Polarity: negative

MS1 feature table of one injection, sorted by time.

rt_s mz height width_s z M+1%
219 132.868 6.1e0 16 - -
220 117.928 7.1e0 4 - -
221 683.256 6.1e1 4 1 45
221 581.177 4.6e1 2 - -
221 784.154 2.4e1 5 - -
221 115.919 1.0e1 6 - -
221 134.866 9.1e0 4 - -
221 160.900 5.4e0 3 - -
222 455.104 6.2e1 3 - -
222 103.917 7.4e0 6 - -
223 172.096 1.9e1 3 - -
223 479.062 1.4e1 3 - -
223 492.095 3.0e1 4 - -
224 102.950 1.7e1 3 - -
224 385.112 1.6e1 4 - -
224 792.123 4.1e1 3 - -
224 1134.298 3.7e1 3 - -
224 775.197 3.5e1 2 - -
224 928.021 8.1e0 2 - -
225 742.228 4.2e1 3 - -
225 840.143 3.1e1 3 - -
225 857.139 2.0e1 3 - -
225 828.102 2.0e1 3 - -
225 117.932 9.1e0 4 - -
225 793.145 2.5e1 4 - -
225 444.999 2.4e1 2 - -
225 909.294 7.1e0 5 - -
225 670.277 5.1e0 4 - -
226 359.008 3.0e1 3 - -
226 101.940 6.1e0 4 - -
226 183.014 8.1e0 3 - -
226 174.870 7.5e0 5 - -
227 492.103 2.0e1 3 - -
227 102.945 1.4e1 3 - -
228 152.893 8.7e0 4 - -
229 389.126 5.5e1 3 - -
229 451.051 1.8e1 4 - -
229 134.990 7.6e0 4 - -
229 520.002 4.5e1 3 - -
230 533.045 6.2e1 4 - -
230 528.035 6.0e1 4 - -
230 305.965 2.6e1 4 - -
230 541.038 2.1e1 3 - -
230 807.209 6.2e1 2 - -
230 879.148 6.1e1 3 - -
230 116.927 6.1e1 5 - -
230 400.101 6.0e1 2 - -
230 191.032 5.4e1 4 - -
230 1208.272 5.0e1 3 - -
230 518.978 4.4e1 4 - -
230 823.166 3.8e1 6 - -
230 600.080 3.7e1 3 - -
230 866.159 3.5e1 3 - -
230 867.154 3.2e1 5 - -
230 877.145 3.1e1 4 - -
230 833.162 2.5e1 3 1 72
230 937.279 2.0e1 4 - -
230 113.026 1.6e1 3 - -
230 371.097 1.6e1 3 - -
230 829.157 1.0e1 3 - -
231 509.980 6.3e1 5 - -
231 511.980 6.0e1 5 - -
231 522.979 5.3e1 3 - -
231 367.105 5.0e1 3 - -
231 453.101 4.5e1 3 - -
231 527.026 3.4e1 3 - -
231 973.075 1.8e1 3 - -
231 307.084 8.1e0 5 - -
231 495.053 6.6e0 4 - -
231 539.029 3.4e1 4 - -
232 629.947 4.2e1 3 - -
232 631.957 1.8e1 5 - -
232 475.024 1.0e1 3 - -
232 581.191 3.8e1 3 - -
233 700.221 5.1e1 3 - -
233 137.008 4.5e1 28 - -
233 987.300 1.8e1 2 - -
235 547.997 4.1e1 3 - -
235 955.127 5.6e1 2 - -
235 577.984 3.8e1 3 - -
235 527.050 1.7e1 5 - -
235 692.902 1.3e1 3 - -
236 525.048 5.7e1 4 - -
236 571.991 2.3e1 4 - -
236 893.147 1.0e1 4 - -
236 508.116 5.1e1 2 - -
236 429.137 2.5e1 3 - -
236 652.110 1.3e1 4 - -
237 103.921 7.1e0 5 - -
237 650.094 3.5e1 4 - -
237 195.068 1.9e1 3 - -
238 583.960 1.4e1 3 - -
239 439.031 5.6e1 3 - -
239 325.093 5.4e1 2 - -
239 791.177 4.9e1 3 - -
239 856.130 4.2e1 5 - -
239 611.151 2.7e1 6 - -
239 295.078 2.2e1 3 - -
239 923.097 1.0e1 5 - -
239 447.054 4.8e1 3 - -
239 722.122 4.4e1 2 - -
239 440.044 2.6e1 4 - -
239 880.076 2.1e1 3 - -
239 611.140 1.4e1 6 - -
239 170.833 1.1e1 14 - -
239 1256.301 9.1e0 3 - -
240 427.099 3.1e1 5 - -
240 121.030 1.8e1 3 - -
240 739.180 1.3e1 2 - -
240 667.191 5.0e1 4 - -
240 209.043 2.3e1 4 - -
240 183.014 1.3e1 3 - -
240 117.928 1.0e1 5 - -
241 421.166 6.0e1 3 - -
241 649.262 1.0e1 4 - -
242 153.091 5.5e1 3 - -
242 512.053 3.1e1 4 - -
242 101.023 1.5e1 3 - -
242 697.194 5.7e0 3 - -
242 193.050 6.2e1 4 - -
242 973.347 2.2e1 4 - -
242 605.101 1.8e1 2 - -
242 172.833 9.1e0 4 - -
242 401.177 7.1e0 4 - -
243 467.994 3.5e1 4 - -
243 195.064 3.1e1 4 - -
243 421.999 1.8e1 5 - -
243 460.130 4.6e1 3 - -
243 879.339 2.8e1 6 - -
244 103.922 9.1e0 4 - -
245 247.068 6.1e0 4 - -
245 183.009 1.4e1 3 - -
246 118.989 6.1e0 4 - -
246 100.935 6.1e0 5 - -
246 748.259 1.3e1 5 - -
246 125.873 9.1e0 4 - -
246 149.060 5.1e0 2 - -
247 535.186 1.4e1 4 - -
247 741.233 2.5e1 5 - -
247 695.222 2.0e1 3 - -
247 585.197 1.7e1 5 - -
248 103.918 1.4e1 4 - -
248 132.864 7.1e0 3 - -
248 118.932 5.1e0 3 - -
248 526.106 3.4e1 2 - -
248 102.949 2.5e1 10 - -
248 134.862 1.1e1 8 - -
249 267.091 4.3e1 4 - -
249 1343.370 2.8e1 5 - -
249 594.148 1.8e1 2 - -
249 717.248 6.1e0 2 - -
250 567.133 2.6e1 4 - -
250 1360.377 1.7e1 4 - -
250 572.587 1.0e1 3 - -
250 370.090 5.3e1 4 - -
250 193.050 1.7e1 5 - -
250 223.062 1.5e1 4 - -
251 530.122 5.1e0 4 - -
251 433.211 3.2e1 4 - -
251 223.055 1.1e1 6 - -
251 975.359 5.9e0 3 - -
251 567.608 5.1e0 4 - -
251 112.985 5.1e0 5 - -
252 163.041 1.9e1 5 - -
252 170.836 1.2e1 2 - -
252 149.029 9.1e0 5 - -
252 133.015 2.1e1 3 - -
252 351.156 1.8e1 5 - -
252 179.032 5.1e0 4 - -
253 507.156 2.9e1 3 - -
253 183.015 1.9e1 11 - -
254 401.186 3.0e1 3 - -
254 811.255 5.1e0 5 - -
254 102.947 2.2e1 5 - -
255 591.263 4.9e1 3 - -
255 492.100 9.0e0 4 - -
255 692.067 3.5e1 6 - -
255 518.177 2.6e1 4 - -
255 178.980 8.1e0 4 - -
256 116.054 6.9e0 3 - -
256 647.065 2.2e1 4 - -
256 134.867 8.1e0 6 - -
257 160.040 4.1e1 3 - -
257 447.056 2.1e1 7 - -
257 101.023 3.3e1 4 - -
257 610.158 1.5e1 3 - -
257 113.025 1.3e1 3 - -
257 327.021 7.4e0 2 - -
258 1249.324 3.0e1 2 - -
258 134.987 9.1e0 5 - -
258 100.936 6.1e0 5 - -
258 481.052 5.1e0 4 - -
258 431.197 1.7e1 6 - -
258 118.991 5.1e0 5 - -
258 664.192 5.1e0 3 - -
259 662.201 5.4e1 5 - -
259 581.181 5.9e1 3 - -
260 267.087 2.5e1 3 - -
260 206.972 1.0e1 4 - -
260 813.292 7.1e0 5 - -
